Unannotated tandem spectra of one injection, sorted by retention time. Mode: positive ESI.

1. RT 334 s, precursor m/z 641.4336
641.4382:999 639.4332:44 638.9639:96 638.6083:57 630.9434:50 606.4081:50 587.5347:44 561.3710:68 372.2449:50 337.1003:63 314.1176:50 311.2851:44 310.3281:47 244.1597:83 215.1420:57 186.1267:102 175.1334:67 171.0837:42

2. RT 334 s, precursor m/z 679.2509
677.4756:23 677.1043:22 675.5118:18 538.5195:62 529.2144:17 503.2101:17 386.2095:19 367.1448:51 366.1406:230 365.1363:999 365.0894:17 338.1123:108 337.1059:467 319.2818:17 189.0128:23 181.9128:19 173.0769:23 108.0831:19

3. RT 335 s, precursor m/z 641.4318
641.4310:999 639.6171:51 639.4572:70 639.2441:67 638.5239:51 563.4638:41 407.3062:76 353.0667:43 349.2583:52 335.8488:63 312.2859:41 275.1914:41 219.1023:40 186.1258:54 159.9988:41 157.0987:49 137.0116:46 123.1279:57

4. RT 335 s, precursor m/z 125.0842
117.9591:971 98.0514:999

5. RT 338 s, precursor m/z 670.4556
670.4588:999 668.6759:77 668.4497:82 668.1337:72 667.1406:98 650.0217:80 644.5823:124 595.2423:64 412.3380:77 376.2989:77 357.1513:64 355.2794:70 338.2409:67 337.1137:90 184.8837:70 175.1321:111 133.0816:62 117.0857:64

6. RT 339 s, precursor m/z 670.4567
670.4539:999 668.7826:40 668.4861:43 668.1209:81 667.7969:76 667.5458:57 667.4509:81 659.9586:54 529.2257:40 374.8101:54 360.0284:41 354.7775:39 337.1059:95 269.1507:41 244.1619:41 215.1515:54 186.1251:91 117.0892:95

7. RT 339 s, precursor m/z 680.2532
677.4460:20 547.2726:21 543.2687:17 539.5255:31 539.3022:18 538.5181:34 385.2366:24 367.1826:18 367.1407:53 366.1375:213 365.1354:999 363.2050:15 339.1229:23 338.1111:104 337.1053:551 327.0600:18 318.1858:15 233.1829:26

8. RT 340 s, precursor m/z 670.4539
670.4556:999 668.1620:26 667.9767:60 667.7863:78 667.4504:62 667.3907:30 667.1229:23 666.7747:27 644.5984:28 622.4247:26 608.0024:24 581.0991:25 506.3227:37 387.8082:23 337.1192:43 285.7982:29 283.2654:24 215.1434:46

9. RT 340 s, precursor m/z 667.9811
665.5036:999 665.2398:639 664.5000:839 659.9551:539 643.5902:819 626.4581:879 584.8992:619 359.0221:779 338.1169:619 337.1104:879 328.7616:799 321.1877:639 254.1996:938 215.1502:519 193.1375:519 175.1325:699 117.0865:559 117.0737:579

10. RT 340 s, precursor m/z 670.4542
670.4558:999 668.4631:38 668.3748:31 668.1208:68 667.9664:31 667.7913:67 667.4612:140 659.4679:37 645.5880:37 644.4482:31 360.2435:27 337.1046:60 239.7994:29 213.1113:24 207.1384:24 186.1196:26 171.0110:29 101.0934:32

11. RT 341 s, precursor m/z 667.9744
667.9807:999 665.4275:519 664.4724:613 660.4585:399 645.5748:466 643.5931:839 642.0784:399 481.1875:373 467.3040:386 439.2898:466 420.3253:399 373.2161:386 337.1023:892 311.2925:586 303.2145:373 215.1460:746 157.0998:426 155.0059:413

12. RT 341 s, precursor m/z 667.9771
666.4495:358 665.4377:358 636.3887:369 505.3633:521 476.8382:348 475.3047:348 447.2930:358 337.1067:999 322.2351:337 302.7061:326 273.1904:326 262.2014:326 244.1651:326 186.1238:434 175.1327:662 170.0734:489 157.0979:358 108.0820:413

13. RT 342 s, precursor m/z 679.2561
622.2286:11 582.5183:11 557.5513:13 467.2505:12 367.1408:37 366.1405:178 365.1374:999 338.1118:87 337.1038:364 262.1943:13 175.1360:18 108.0812:10

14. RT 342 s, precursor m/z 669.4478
669.4518:999 667.8049:482 667.4543:761 643.5790:226 409.2624:149 360.2968:161 353.0780:155 337.1082:327 301.6979:178 301.0712:155 289.2082:143 282.6939:167 215.1389:161 215.0671:178 186.1209:208 176.0090:149 175.1183:149 85.0982:155

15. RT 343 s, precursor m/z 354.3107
349.3118:254 336.3172:79 332.2900:213 331.3033:999 313.2959:254 313.2628:68 285.0372:68 193.1071:96 181.1219:79 166.1053:71 165.0905:61 163.0815:63 145.0975:71 135.0833:86 131.0838:104 95.0145:210 83.0810:68 76.9943:76

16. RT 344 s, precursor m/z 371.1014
371.1030:149 369.2803:125 360.1373:108 358.0063:81 357.0698:81 356.0710:297 355.0703:999 351.2401:71 331.2960:263 303.0206:142 286.0154:203 285.9902:78 285.0157:159 268.9804:155 170.0701:74 149.0570:179 119.0556:88 91.0523:135

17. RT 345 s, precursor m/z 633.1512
633.1499:999 631.2056:22 447.1166:33 381.3066:19 375.0685:20 374.0991:22 373.1020:83 372.1106:24 371.1027:48 361.0200:22 357.0683:92 356.0764:61 355.0705:20 299.0777:35 285.0099:27 235.1339:18 227.0393:23 223.0613:28

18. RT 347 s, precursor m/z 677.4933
367.1418:40 366.1433:165 366.1069:38 365.1364:999 349.2511:34 338.1162:94 337.1054:560 234.1772:45 233.1732:66 204.1538:49 175.1295:136 166.1239:105 137.1046:58 117.0875:248 108.0817:65 101.0948:51 99.0779:34 87.0403:36

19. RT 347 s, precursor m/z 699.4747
699.4769:999 697.6457:47 697.4874:64 666.6104:67 665.6043:92 631.1790:34 539.3851:44 539.0187:39 389.2397:34 381.1507:39 337.1106:50 302.8551:38 302.1494:34 281.1743:39 240.9940:36 215.1415:71 166.1052:42 157.1168:34

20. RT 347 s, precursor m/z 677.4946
367.2751:46 366.1427:131 365.1369:999 338.1120:42 337.1075:386 291.2175:101 262.1956:87 233.1732:96 224.1685:52 204.1539:132 195.1481:87 175.1324:268 166.1263:108 157.1196:39 137.1052:151 117.0874:250 108.0808:112 99.0765:72

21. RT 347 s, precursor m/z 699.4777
699.4733:999 697.4783:27 696.9861:31 665.5999:22 637.0643:22 633.5204:28 556.5327:25 555.5505:26 389.2552:33 371.2305:22 338.1055:32 337.1057:31 273.1836:38 259.1465:29 211.0966:22 197.1590:27 186.1167:25 157.1019:22

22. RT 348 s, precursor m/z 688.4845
688.4750:250 679.4731:215 448.3108:218 447.2913:489 389.2506:239 302.2114:447 273.1898:558 244.1651:614 233.1745:262 215.1449:883 214.1352:227 186.1222:999 175.1310:534 157.1228:456 157.1008:403 117.0909:340 99.0768:295 81.0254:382

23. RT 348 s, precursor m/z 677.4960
366.1395:176 365.1371:999 338.1058:109 337.1053:405 291.7237:33 291.2176:48 262.1929:48 233.1706:125 204.1543:54 195.1419:60 175.1312:182 166.1271:68 137.1048:141 118.0873:38 117.0872:57 108.0826:63 99.0766:48 87.0381:47

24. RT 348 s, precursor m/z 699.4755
699.4713:999 697.4883:52 697.0062:52 638.1461:35 564.3769:37 507.0502:35 363.1859:34 337.1195:62 329.1845:50 302.2065:58 244.1724:41 233.1767:41 186.1230:67 156.0735:33 150.0902:36 131.0624:61 117.0898:36 99.0748:34

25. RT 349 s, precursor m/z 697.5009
697.4940:599 563.3898:412 553.5311:437 552.5501:387 410.1919:450 383.2677:412 368.7468:400 361.7649:387 337.1046:999 302.2053:674 244.1613:400 235.1603:375 233.1702:687 231.1265:475 213.0431:412 178.9918:362 149.0242:412 101.0927:662

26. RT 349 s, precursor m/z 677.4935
366.1393:220 365.1376:999 338.1079:60 337.1045:438 291.2194:58 262.1983:51 233.1746:120 224.1718:34 204.1519:109 176.1342:31 175.1309:160 166.1258:120 157.1244:50 137.1051:124 117.0884:137 115.0737:92 108.0851:70 99.0757:64

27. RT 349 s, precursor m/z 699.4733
699.4756:999 697.4249:41 696.5282:27 696.2758:27 689.4745:45 580.9903:26 505.3324:23 498.1267:62 417.7630:32 337.1035:69 291.2120:27 233.1682:36 185.1125:32 178.1492:23 158.9836:23 157.1197:32 157.1048:34 123.1119:25

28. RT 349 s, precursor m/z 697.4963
697.4946:999 695.6043:659 662.0151:613 653.0251:681 553.5383:749 553.2885:636 505.3458:749 447.2969:726 404.7785:704 365.1360:590 337.1057:885 299.1837:613 283.1448:749 243.1678:772 227.1433:613 179.1247:795 87.0406:659 81.0274:636

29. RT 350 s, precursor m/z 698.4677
698.4656:999 691.6227:154 679.4610:118 577.3626:149 554.5381:122 553.5468:181 473.3495:122 408.2259:122 385.6977:118 353.2185:108 337.1073:307 336.2045:113 328.9290:131 283.2576:108 273.1953:140 214.1330:221 213.1532:140 157.1273:118

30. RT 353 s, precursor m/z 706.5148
599.4507:65 465.8005:65 399.2313:91 366.1398:275 365.1358:999 338.8383:63 337.1073:195 262.7072:85 235.1794:59 233.1760:106 208.9539:63 204.1460:93 175.1323:182 137.0989:124 118.0908:74 117.0858:76 116.0741:65 108.0831:186

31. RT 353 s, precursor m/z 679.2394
677.4888:19 599.4326:15 580.8790:19 577.1198:14 539.5254:12 447.3023:13 367.1696:20 366.1429:210 365.1359:999 339.1124:34 338.1554:14 338.1053:86 337.1070:414 302.7097:15 243.0997:14 204.1548:42 186.1214:18 137.1008:15

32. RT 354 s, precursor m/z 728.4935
728.4970:999 726.5208:109 726.0306:71 686.4448:78 685.4431:56 593.3417:47 538.9794:44 534.1875:42 436.4249:51 402.7327:56 365.1389:46 338.1152:137 337.1050:767 299.0701:42 224.1482:42 206.1405:42 203.1761:46 143.1022:41

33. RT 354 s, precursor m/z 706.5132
366.1460:172 365.1373:999 338.1062:130 337.1093:355 291.2318:177 262.1990:138 233.1770:180 204.1512:334 175.1307:550 166.1258:266 157.1202:115 146.1120:102 137.1036:339 117.0874:253 115.0703:243 108.0825:378 101.0949:133 99.0762:170

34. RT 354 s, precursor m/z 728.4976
728.4961:999 726.0114:35 718.5283:39 718.0457:42 620.0665:28 503.8523:28 378.1271:28 365.7677:30 365.1342:28 338.1113:105 337.1049:410 336.1936:37 291.2130:29 244.1687:48 233.1814:50 186.1197:33 117.0761:31 103.0371:33

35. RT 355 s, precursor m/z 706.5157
425.3090:133 367.2703:128 366.1385:215 365.1352:999 310.2345:112 309.2357:112 291.2196:432 262.1938:334 233.1730:443 204.1517:222 195.1459:160 175.1311:823 166.1275:375 157.1219:151 137.1037:140 117.0894:642 115.0728:315 101.0924:213

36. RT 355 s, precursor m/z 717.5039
679.4659:162 563.3781:320 505.3300:352 447.2994:244 389.2561:320 337.1020:374 331.2270:187 302.2068:333 273.1897:507 244.1646:533 235.1628:181 233.1756:301 215.1420:638 186.1238:999 175.1313:355 157.1042:238 117.0895:412 81.0265:336

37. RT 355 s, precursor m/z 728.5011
728.4974:999 726.5267:38 726.1229:26 726.0234:34 725.4423:26 621.4725:25 621.3856:31 605.9702:31 389.2567:23 337.1061:116 303.1808:23 302.2052:34 283.1223:24 273.1867:24 259.1794:23 244.1689:25 186.1214:29 117.0860:34

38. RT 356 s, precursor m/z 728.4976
728.4938:999 726.5182:63 726.0157:47 717.4996:25 689.1677:23 418.1880:24 389.2595:27 365.1474:33 339.8973:21 338.1078:28 337.1094:45 331.2331:42 273.6989:23 217.1035:21 215.1423:23 186.1282:27 175.1334:45 117.0852:29

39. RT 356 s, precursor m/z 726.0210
664.4547:423 662.0537:384 577.7252:384 504.2409:397 465.3702:512 338.0967:410 337.1032:807 332.2273:500 303.2216:512 302.2023:717 288.9821:397 273.1832:410 244.1657:999 234.1006:435 233.1644:410 186.1193:704 175.1313:730 157.1271:384

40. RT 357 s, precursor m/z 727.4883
727.4890:999 725.5114:162 725.0261:131 697.2595:149 679.4617:210 542.5941:127 447.3041:350 368.2443:136 364.1903:145 337.1127:732 243.1527:153 233.1783:114 224.1680:153 215.1492:140 186.1238:241 183.1243:149 164.1023:158 157.1082:184

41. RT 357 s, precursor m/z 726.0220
726.0150:405 723.4361:449 691.8067:565 685.4485:362 665.4789:391 663.9200:362 603.4396:362 564.3292:449 506.3409:536 447.2930:492 411.1705:391 389.2510:376 355.0745:391 337.1067:999 310.0520:362 291.2237:492 262.1945:420 231.1602:348

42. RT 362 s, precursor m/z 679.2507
677.4857:26 677.1244:21 462.2868:20 455.0484:23 367.1477:21 366.2693:18 366.1402:210 365.1370:999 338.1074:130 338.0514:19 337.1038:567 325.8828:21 321.0711:20 273.1757:18 243.0969:19 190.9033:28 164.0704:19 81.0263:18

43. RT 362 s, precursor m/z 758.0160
758.0153:999 756.4716:127 756.0416:84 755.5443:232 754.5191:65 663.0839:53 609.3298:55 586.5206:78 520.6920:61 505.3233:67 445.2314:65 365.1313:72 338.1017:72 337.1034:186 336.8835:51 216.1519:70 157.1183:76 117.0905:51

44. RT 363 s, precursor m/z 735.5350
378.7804:143 367.2661:179 337.0937:138 309.2330:146 291.7201:171 291.2125:433 262.1975:576 233.1738:944 204.1494:546 195.1454:272 175.1312:896 166.1287:159 159.1379:146 137.1041:292 117.0872:999 115.0732:209 108.0830:435 101.0943:249

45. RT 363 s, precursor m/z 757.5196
757.5188:999 755.6063:24 755.5182:29 755.0366:25 754.5305:44 754.4774:20 754.0567:27 603.9495:22 543.3799:22 445.2345:31 397.2301:30 337.1023:34 303.2212:25 244.1684:26 219.2114:25 215.1427:22 186.1237:55 82.0305:25

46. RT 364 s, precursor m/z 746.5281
679.4575:265 563.3840:275 503.3189:227 337.1122:217 331.7312:195 302.7085:229 302.2104:466 273.1880:693 244.1651:463 233.1758:456 215.1445:898 186.1226:999 177.1330:210 175.1321:700 157.1221:350 157.1016:208 117.0876:695 101.0948:227

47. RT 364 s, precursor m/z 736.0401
573.5209:163 483.3633:127 291.2188:449 262.1896:355 234.1824:137 233.1747:999 204.1526:592 176.1416:231 175.1319:918 166.1263:345 159.1380:150 157.1188:199 137.1052:439 117.0870:576 115.0722:550 108.0831:397 101.0912:277 99.0739:381

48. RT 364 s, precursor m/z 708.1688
708.1699:999 705.4872:73 447.1249:64 430.0827:61 373.1067:106 366.1330:96 365.1367:717 357.0701:124 355.0585:70 344.0173:70 337.1052:54 301.0605:66 297.0839:64 243.1189:54 224.0573:87 223.9654:54 151.0223:52 87.0450:52

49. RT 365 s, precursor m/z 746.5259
679.4696:410 563.3748:560 505.3303:293 447.2897:293 389.2525:398 331.2238:369 302.2094:314 273.1910:813 244.1669:531 233.1749:514 215.1432:886 186.1221:999 185.1150:456 175.1312:607 157.1076:273 117.0864:494 115.0713:244 99.0756:398

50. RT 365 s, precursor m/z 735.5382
572.5257:159 541.3978:172 367.2730:162 291.2166:458 281.1935:165 262.1937:372 233.1726:955 204.1519:496 175.1309:999 166.1290:185 159.1394:395 157.1189:468 137.1037:277 117.0900:932 115.0711:496 108.0830:528 101.0928:255 99.0757:216

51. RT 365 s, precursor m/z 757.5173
757.5157:999 755.9863:33 755.5273:59 755.0437:79 754.4984:24 751.8670:30 679.4540:30 615.3664:26 476.8227:24 473.9928:22 447.2993:21 445.2374:23 338.1104:37 337.1092:139 259.1140:22 220.1240:24 215.1401:21 175.1586:30

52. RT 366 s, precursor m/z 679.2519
677.1359:12 446.2582:14 437.2784:12 377.0411:12 367.1400:31 366.1382:198 365.1362:999 363.9038:13 339.1102:20 338.1093:81 337.1053:451 312.1920:12 302.1334:18 244.1662:31 244.0993:12 166.0885:12 157.1205:15 87.0413:15

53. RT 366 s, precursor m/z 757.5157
757.5168:999 755.5214:85 746.5385:37 717.5748:34 579.8492:34 570.9721:41 547.3188:35 446.3160:42 440.3345:42 423.3389:43 389.2458:42 349.2509:34 337.1025:179 309.0072:42 273.1996:42 215.1436:35 177.1135:39 157.1205:34

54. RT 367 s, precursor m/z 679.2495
677.4371:17 563.2740:12 554.8728:16 531.4410:13 527.3726:13 425.8713:16 367.1385:13 366.1390:302 366.0653:23 365.1364:999 338.1084:133 337.1049:481 267.1766:31 261.1148:17 243.1531:14 230.0136:15 181.0108:12 108.0848:16

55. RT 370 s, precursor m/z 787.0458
787.0413:999 785.5295:218 785.1855:72 785.0823:111 783.5344:84 753.3139:59 623.2897:57 574.3588:62 517.4371:62 516.9804:94 366.1377:124 365.1338:109 338.0493:57 337.1018:126 251.1195:62 186.1244:62 123.0902:62 95.0806:77

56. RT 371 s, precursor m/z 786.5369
786.5427:999 784.5986:50 784.0656:64 687.0646:42 637.4148:57 445.2364:42 441.2968:45 422.7596:42 418.2923:47 384.2332:47 365.1396:126 337.1050:57 333.0438:40 331.2093:45 331.0418:50 273.1894:82 233.1383:53 165.0722:43

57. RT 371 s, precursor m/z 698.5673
695.6357:82 570.1614:115 453.2909:89 417.3267:276 416.3135:999 367.2316:85 341.2747:260 337.1126:171 323.2754:240 310.2083:79 281.1910:79 265.2492:85 233.1866:99 217.1619:108 205.1691:108 158.0811:89 120.0912:79 117.9514:89

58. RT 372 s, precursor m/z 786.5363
786.5385:999 784.5710:79 784.5171:41 784.2805:35 784.0637:129 737.5341:26 621.4113:32 532.1007:29 470.9012:30 464.2732:33 337.1043:62 303.2085:32 301.2003:34 235.1535:27 215.1400:24 186.1213:41 117.0876:27 99.0763:30

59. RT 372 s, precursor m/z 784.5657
784.5572:999 783.0474:500 781.2131:597 778.5807:555 776.0833:388 765.3828:388 730.1546:444 680.4555:611 679.4642:430 645.2091:388 437.1550:416 365.1450:444 341.2250:486 282.8159:416 233.1756:416 215.1505:763 156.0985:541 149.1420:486

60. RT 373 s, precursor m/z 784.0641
784.0677:999 777.7416:500 737.5128:557 702.0710:457 563.3785:671 545.3721:428 531.8883:428 365.1348:785 340.2435:414 337.1207:485 332.0803:385 241.0210:385 233.1909:428 215.1458:571 191.8988:400 179.0761:428 151.0555:385 137.1096:414

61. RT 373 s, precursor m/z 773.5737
737.5085:361 679.4539:243 563.3768:321 505.3332:398 447.2937:338 389.2482:297 331.2258:361 273.1842:550 244.1640:300 233.1746:398 215.1427:925 186.1200:999 175.1300:364 157.1023:371 157.0664:233 117.0892:395 115.0740:419 99.0757:257

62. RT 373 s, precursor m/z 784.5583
784.5494:868 782.1932:573 782.0717:672 781.5933:590 737.4994:999 621.4418:573 365.1491:835 359.7544:606 337.1025:852 311.2054:573 302.2086:770 282.1951:704 273.1808:655 244.1635:868 209.0750:540 185.1167:590 117.0897:672 87.0304:688

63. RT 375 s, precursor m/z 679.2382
641.1188:21 621.4229:14 602.8923:16 397.9472:14 380.2482:14 374.1772:17 366.1423:220 365.1375:999 358.2939:26 357.2695:37 343.0497:17 338.1065:74 337.1059:387 273.1875:14 247.8263:17 171.1001:16 119.0330:15 118.0924:15

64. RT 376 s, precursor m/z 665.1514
663.4533:342 655.6110:90 608.4174:146 607.3858:111 599.4402:125 551.3290:265 495.2603:106 337.1149:167 233.1756:305 233.0730:125 215.1762:98 204.1597:87 175.1306:646 166.1258:151 137.0999:90 117.0869:999 108.0854:204 99.0748:268

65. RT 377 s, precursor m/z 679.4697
663.4484:24 607.3835:23 512.1228:15 368.1479:15 367.1388:31 366.1390:242 365.1369:999 338.1091:54 337.1022:393 306.2046:16 305.8630:15 273.1947:17 267.1699:16 238.1300:18 186.1223:26 166.1180:18 117.0889:27 99.0769:14

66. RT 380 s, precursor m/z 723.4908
686.4468:99 685.4352:433 665.4543:114 664.4573:488 663.4531:999 609.3806:34 608.3966:150 607.3885:411 553.3304:29 552.3365:99 551.3286:362 496.2715:23 495.2714:181 439.2003:82 384.1449:24 383.1433:50 337.1003:25 235.1745:24

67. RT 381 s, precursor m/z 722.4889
686.4365:54 685.4407:155 666.4653:15 665.4631:104 664.4570:448 663.4537:999 609.4003:24 608.3955:155 607.3922:279 552.3293:103 551.3317:169 497.2759:15 496.2712:25 495.2654:151 440.2034:17 439.2089:41 384.1395:12 383.1313:24

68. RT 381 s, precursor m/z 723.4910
687.4528:12 686.4350:74 685.4363:259 666.4784:17 665.4609:115 664.4562:420 663.4532:999 609.3972:23 608.3965:106 607.3925:307 553.3385:16 552.3334:48 551.3301:220 496.2704:46 495.2661:129 439.2020:49 383.1400:32

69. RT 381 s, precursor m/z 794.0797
607.3877:147 425.3158:150 425.2918:161 378.2777:183 349.2592:205 320.7383:183 320.2333:142 291.2180:222 233.1749:624 204.1544:597 175.1315:999 166.1259:289 157.1185:239 137.1062:699 117.0880:655 115.0727:264 108.0833:522 87.0396:191

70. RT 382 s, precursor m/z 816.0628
816.0618:999 814.5560:156 814.0522:37 813.5875:96 796.5602:36 786.2231:36 779.5410:33 679.4700:39 473.2532:33 355.0872:62 344.2620:32 337.1102:71 331.7367:39 251.1889:30 228.9557:40 156.0780:44 152.0780:29 151.1053:31

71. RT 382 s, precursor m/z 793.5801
291.2171:379 271.2055:213 262.1914:340 234.1811:198 233.1748:680 224.1689:224 204.1535:379 195.1502:196 176.1329:174 175.1313:999 166.1277:347 157.1188:276 137.1079:289 117.0878:577 115.0714:489 108.0822:439 101.0963:185 99.0760:349

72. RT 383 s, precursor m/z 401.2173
399.2818:123 390.7054:75 390.2098:77 389.7102:182 387.0144:77 379.0021:136 378.0101:121 368.9914:88 368.0041:175 360.1854:252 357.9883:85 354.1775:199 353.6710:199 353.1817:512 352.6797:999 163.0726:156 117.9554:79 115.9629:94

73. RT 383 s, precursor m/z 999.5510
687.4599:19 686.4377:79 685.4335:216 653.6390:13 591.4430:13 447.0329:14 427.1886:13 339.1068:12 338.1099:214 337.7384:12 337.1051:999 300.2175:14 195.1500:12 175.1327:14 117.0877:29 115.0750:17 108.0830:12 103.0732:13

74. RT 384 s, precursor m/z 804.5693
663.4572:256 640.6286:539 563.3727:312 505.3342:550 389.2479:243 360.2535:251 331.2270:422 302.7091:385 302.2094:566 291.2148:355 273.1856:999 264.1820:232 244.1655:294 233.1734:443 215.1398:489 117.0888:294 99.0760:243 81.0273:291

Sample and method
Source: Homo sapiens
Mass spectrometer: maXis
Study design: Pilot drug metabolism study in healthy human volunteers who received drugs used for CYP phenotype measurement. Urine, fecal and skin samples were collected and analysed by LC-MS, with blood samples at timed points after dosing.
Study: DrugMetabolism
Keywords: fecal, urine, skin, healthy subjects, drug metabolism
